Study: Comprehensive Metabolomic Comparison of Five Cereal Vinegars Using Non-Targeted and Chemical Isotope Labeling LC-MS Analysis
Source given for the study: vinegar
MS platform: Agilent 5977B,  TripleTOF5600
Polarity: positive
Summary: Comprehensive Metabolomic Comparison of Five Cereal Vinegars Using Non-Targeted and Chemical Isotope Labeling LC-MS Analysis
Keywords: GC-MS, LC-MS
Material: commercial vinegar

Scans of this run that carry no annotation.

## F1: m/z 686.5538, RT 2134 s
BEGIN PEAKS
73.0438=8
73.0508=8
147.0638=6
148.0684=6
221.0872=91
222.0767=7
266.9923=81
281.0594=24
282.0481=32
341.0206=70
342.0112=100
343.0237=96
355.0368=9
355.0627=27
357.0698=71
402.9810=28
429.0730=19
429.1022=19
430.0841=44
431.0672=44
431.0836=49
441.3171=49
523.4547=32
END PEAKS

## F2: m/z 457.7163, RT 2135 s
BEGIN PEAKS
71.0839=5
80.9497=8
97.1007=15
349.3257=11
349.3574=43
366.3611=35
366.3817=100
412.3802=12
END PEAKS

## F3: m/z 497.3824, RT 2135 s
BEGIN PEAKS
57.0727=17
99.1177=7
497.3828=100
END PEAKS

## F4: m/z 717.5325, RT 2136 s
BEGIN PEAKS
717.3635=6
717.4032=9
717.4278=24
717.4750=3
717.5065=16
717.5475=100
717.6092=22
END PEAKS

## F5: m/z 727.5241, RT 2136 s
BEGIN PEAKS
174.0137=3
552.4912=12
580.5641=24
669.5010=13
682.6136=7
727.5143=100
END PEAKS

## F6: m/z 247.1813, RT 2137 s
BEGIN PEAKS
66.0349=5
83.0638=5
124.0864=100
148.0909=10
165.1127=27
189.1103=5
END PEAKS

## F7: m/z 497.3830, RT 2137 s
BEGIN PEAKS
57.0722=100
END PEAKS

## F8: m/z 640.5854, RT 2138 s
BEGIN PEAKS
283.2646=100
640.5910=84
END PEAKS

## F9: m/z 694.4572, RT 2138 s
BEGIN PEAKS
607.4094=100
END PEAKS

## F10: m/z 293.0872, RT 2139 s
BEGIN PEAKS
83.0482=2
91.0549=100
115.0549=2
149.0193=8
149.0266=3
155.0881=6
201.0466=56
293.0900=30
END PEAKS

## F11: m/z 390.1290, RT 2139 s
BEGIN PEAKS
73.0463=15
252.9710=36
268.9936=100
283.0358=5
283.0548=5
287.0119=22
357.0376=5
357.0652=80
357.0812=11
373.1118=16
END PEAKS

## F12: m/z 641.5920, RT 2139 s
BEGIN PEAKS
283.2670=46
284.2634=51
284.2892=5
497.3729=12
641.5858=100
END PEAKS

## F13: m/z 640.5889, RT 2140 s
BEGIN PEAKS
283.2648=78
640.5831=100
END PEAKS

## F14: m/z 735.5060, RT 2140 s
BEGIN PEAKS
265.1493=27
321.1231=15
435.2721=35
577.3554=20
593.3310=51
689.5281=44
717.5244=11
735.5026=100
END PEAKS

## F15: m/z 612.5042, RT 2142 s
BEGIN PEAKS
73.0495=15
89.0614=10
133.0839=13
177.1146=25
207.0312=11
221.0804=28
223.0761=21
250.9734=43
266.9981=37
267.0180=13
268.9921=33
281.0477=19
282.0572=13
283.0535=28
326.9684=9
328.9491=12
355.0669=91
356.0632=25
356.0862=25
357.0702=100
371.2223=15
385.9482=16
402.9648=26
402.9854=18
415.0404=13
416.0300=11
417.0183=20
595.4816=60
END PEAKS

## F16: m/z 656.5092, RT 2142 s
BEGIN PEAKS
133.0884=17
177.1177=10
283.2566=18
313.3122=6
356.3113=7
397.3048=14
411.3126=7
411.3326=22
509.4409=16
509.4616=25
595.5687=9
638.5770=100
639.4675=18
639.4943=27
639.5210=18
END PEAKS

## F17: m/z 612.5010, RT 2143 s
BEGIN PEAKS
73.0496=7
74.0470=4
89.0603=3
147.0660=7
147.0739=4
207.0299=5
221.0791=8
221.0945=4
223.0862=4
266.9871=10
267.0008=19
267.9979=19
268.9870=4
269.0058=9
281.0418=12
281.0565=9
283.0489=16
283.2556=4
326.9636=13
328.9724=11
355.0706=57
356.0754=40
357.0684=100
400.9790=24
402.9639=7
402.9795=14
595.5040=9
612.5016=44
END PEAKS

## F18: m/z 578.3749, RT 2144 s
BEGIN PEAKS
578.0987=4
578.3132=3
578.3679=100
578.4191=13
578.4523=20
578.5660=6
578.6034=11
578.6465=4
578.6781=6
END PEAKS

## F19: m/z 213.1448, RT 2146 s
BEGIN PEAKS
69.0691=4
131.0590=11
143.0647=12
152.0458=3
167.0589=6
168.0755=11
169.0739=18
179.0641=18
184.0942=9
194.0709=22
195.0840=24
196.0860=100
197.0945=98
210.0881=12
211.0952=80
END PEAKS

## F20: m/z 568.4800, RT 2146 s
BEGIN PEAKS
88.0772=6
133.0870=6
283.2606=61
284.2956=86
311.2928=100
312.3276=51
550.5591=7
566.7564=15
END PEAKS

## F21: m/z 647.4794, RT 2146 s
BEGIN PEAKS
647.3201=5
647.4508=100
647.4855=43
647.5116=29
647.5457=21
END PEAKS

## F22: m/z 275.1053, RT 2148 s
BEGIN PEAKS
57.0685=12
71.0707=5
74.0659=8
77.0406=46
88.0792=24
89.0776=9
102.0923=3
172.0358=8
174.0545=43
201.0419=47
201.0531=14
202.0429=100
202.0542=47
231.2592=15
257.2600=16
257.2774=61
END PEAKS

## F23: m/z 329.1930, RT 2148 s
BEGIN PEAKS
80.9772=18
98.9856=100
129.0182=2
174.9873=24
176.9874=21
229.0935=6
229.1085=12
268.2584=7
END PEAKS

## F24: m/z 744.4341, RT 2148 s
BEGIN PEAKS
67.0548=2
119.0858=35
151.0202=10
219.0915=12
271.1265=10
285.1805=7
411.2000=17
497.2139=9
563.2982=20
565.2955=15
699.3315=28
699.3620=83
699.3904=17
744.4234=100
744.4376=21
END PEAKS

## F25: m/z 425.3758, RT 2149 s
BEGIN PEAKS
126.9809=4
203.1767=10
327.1473=12
365.2010=100
END PEAKS

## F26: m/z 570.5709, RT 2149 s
BEGIN PEAKS
284.2684=4
286.3076=2
312.2984=6
313.3224=12
313.3448=12
371.2050=9
570.5720=100
END PEAKS

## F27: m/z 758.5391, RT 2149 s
BEGIN PEAKS
73.0516=4
147.0639=17
207.0269=5
221.0746=11
221.0934=2
265.0149=3
267.0036=8
281.0525=100
326.9627=29
340.9970=9
341.0186=18
341.0353=6
355.0671=35
415.0232=23
427.7146=13
429.0846=46
503.0858=32
503.1172=38
546.6223=15
END PEAKS

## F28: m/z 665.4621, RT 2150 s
BEGIN PEAKS
379.8018=4
665.4686=100
END PEAKS

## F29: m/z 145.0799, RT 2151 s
BEGIN PEAKS
55.0246=5
56.0512=4
57.9354=27
57.9416=5
58.9457=4
62.9323=100
91.0551=9
102.0473=19
103.9572=29
END PEAKS

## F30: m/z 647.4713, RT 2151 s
BEGIN PEAKS
647.3126=4
647.4244=19
647.4698=100
647.4958=17
647.5190=40
647.5693=8
END PEAKS

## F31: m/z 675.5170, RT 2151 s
BEGIN PEAKS
675.3910=6
675.4222=12
675.4647=3
675.4776=12
675.5161=100
END PEAKS

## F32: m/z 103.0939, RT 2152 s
BEGIN PEAKS
58.0669=100
59.0690=5
72.0786=7
74.0959=11
END PEAKS

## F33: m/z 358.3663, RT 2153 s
BEGIN PEAKS
57.0782=5
106.0898=3
115.0436=7
165.0724=18
340.3403=3
340.3625=29
341.0801=9
341.0991=9
358.3700=100
END PEAKS

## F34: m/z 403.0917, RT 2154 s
BEGIN PEAKS
111.0115=12
129.0182=72
139.0002=26
151.0535=14
157.0080=5
157.0168=9
185.0810=70
213.0819=5
259.1518=24
266.0818=6
294.0361=6
295.0907=52
313.0956=74
367.0697=14
385.0692=33
385.0909=100
END PEAKS

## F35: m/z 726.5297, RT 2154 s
BEGIN PEAKS
119.0783=60
184.8943=7
453.3768=36
551.5193=26
685.4164=100
END PEAKS

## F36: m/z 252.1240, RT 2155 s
BEGIN PEAKS
59.0520=37
60.0561=5
77.0411=24
101.0624=34
126.0886=23
136.0614=100
150.0530=25
192.0724=10
194.0922=10
224.0936=31
END PEAKS

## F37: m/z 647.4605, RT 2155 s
BEGIN PEAKS
235.0516=100
284.2698=60
347.1627=44
347.1882=88
591.4106=87
END PEAKS

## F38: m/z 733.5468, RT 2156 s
BEGIN PEAKS
256.8074=41
505.3671=29
675.5292=100
END PEAKS

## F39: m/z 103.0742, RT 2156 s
BEGIN PEAKS
58.0670=100
59.0672=5
59.0716=6
72.0783=9
72.0837=3
74.0946=22
END PEAKS

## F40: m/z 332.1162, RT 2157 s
BEGIN PEAKS
58.0655=4
58.0713=11
91.0505=14
91.0580=19
122.9807=28
178.9576=7
219.9906=11
240.2733=100
END PEAKS

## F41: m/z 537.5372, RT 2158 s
BEGIN PEAKS
147.0647=25
148.0692=17
208.0380=8
221.0892=9
222.0797=7
248.9907=8
249.9849=12
265.0240=10
266.0140=15
281.0428=17
281.0574=50
281.2878=23
281.2998=13
282.0524=100
282.2770=98
299.3036=32
310.3120=7
326.9743=12
327.9693=36
328.9403=7
341.0129=22
342.0106=7
342.0179=11
416.0526=18
504.0895=9
504.1074=9
520.1386=31
537.5312=67
END PEAKS

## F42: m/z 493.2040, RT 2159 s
BEGIN PEAKS
69.0721=35
82.9442=10
88.0207=30
102.1266=58
103.1367=21
116.0535=68
178.9577=14
206.9600=60
250.9567=67
263.1711=51
291.9398=54
307.0430=37
335.2324=38
411.2859=85
447.3391=44
447.3482=100
493.2020=23
END PEAKS

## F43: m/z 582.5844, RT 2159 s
BEGIN PEAKS
184.8932=4
254.2423=5
254.2608=2
281.2946=21
282.2793=100
283.2639=11
299.3089=17
310.2987=2
310.3149=2
327.3321=2
537.5372=91
END PEAKS

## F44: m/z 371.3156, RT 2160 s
BEGIN PEAKS
55.0575=14
57.0730=13
59.0517=3
71.0879=13
73.0494=27
83.0511=20
101.0602=49
111.0448=51
129.0548=100
133.0160=3
147.0659=14
149.0436=4
178.9645=4
191.0021=2
205.0127=3
206.9953=6
207.0301=4
222.9333=6
241.1771=3
248.9897=17
250.9677=37
265.0223=8
266.9984=94
268.9777=5
281.0493=21
285.0045=4
339.0413=2
355.0683=36
END PEAKS

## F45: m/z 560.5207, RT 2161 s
BEGIN PEAKS
80.9504=11
269.2475=22
560.5260=100
END PEAKS

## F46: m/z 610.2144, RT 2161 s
BEGIN PEAKS
73.0485=9
147.0655=9
207.0328=3
221.0849=30
248.9892=2
250.9680=4
265.0212=5
266.9997=45
281.0518=37
326.9684=9
355.0706=100
371.1035=4
384.9548=5
400.9853=23
415.0370=11
489.0498=4
577.1244=5
END PEAKS

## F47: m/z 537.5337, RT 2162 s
BEGIN PEAKS
73.0497=4
147.0662=3
148.0680=5
221.0871=3
249.9923=5
254.2390=6
265.0090=6
281.0497=23
281.2834=4
281.3001=23
282.0438=7
282.0565=39
282.2792=100
299.3092=17
326.9596=8
327.9584=14
416.0294=15
504.0894=5
504.1151=13
520.1194=7
END PEAKS

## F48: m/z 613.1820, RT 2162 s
BEGIN PEAKS
73.0494=19
147.0695=10
148.0696=9
221.0836=20
222.0777=16
222.0910=8
223.0745=11
252.9729=9
267.0010=17
268.0013=24
268.9910=12
269.0021=10
281.0538=16
282.0444=16
282.0566=10
283.0469=24
284.0485=11
328.9617=7
355.0611=13
356.0662=59
357.0677=72
358.0678=82
386.9539=9
401.9891=9
402.9768=22
403.9701=13
418.0442=14
613.1771=100
END PEAKS

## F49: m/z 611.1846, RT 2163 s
BEGIN PEAKS
73.0483=10
147.0649=11
148.0666=4
207.0361=3
221.0858=26
222.0865=15
250.9686=4
251.9714=3
265.0214=4
266.0146=6
266.9998=39
267.9997=28
281.0529=23
282.0500=29
326.9672=7
327.9641=9
355.0691=56
356.0715=100
371.1022=3
384.9445=3
385.9503=7
400.9864=11
401.9846=22
415.0325=5
416.0416=12
490.0396=4
578.1322=5
611.1797=81
END PEAKS

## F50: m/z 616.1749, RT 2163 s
BEGIN PEAKS
73.0533=17
225.0771=8
268.9960=99
330.9628=9
616.1679=100
END PEAKS

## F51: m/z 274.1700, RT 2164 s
BEGIN PEAKS
57.0735=4
70.0683=9
71.0873=3
77.0423=6
88.0775=8
102.0920=5
106.0883=7
171.0338=4
173.0479=8
183.0295=3
201.0464=100
215.0786=2
256.2638=26
END PEAKS
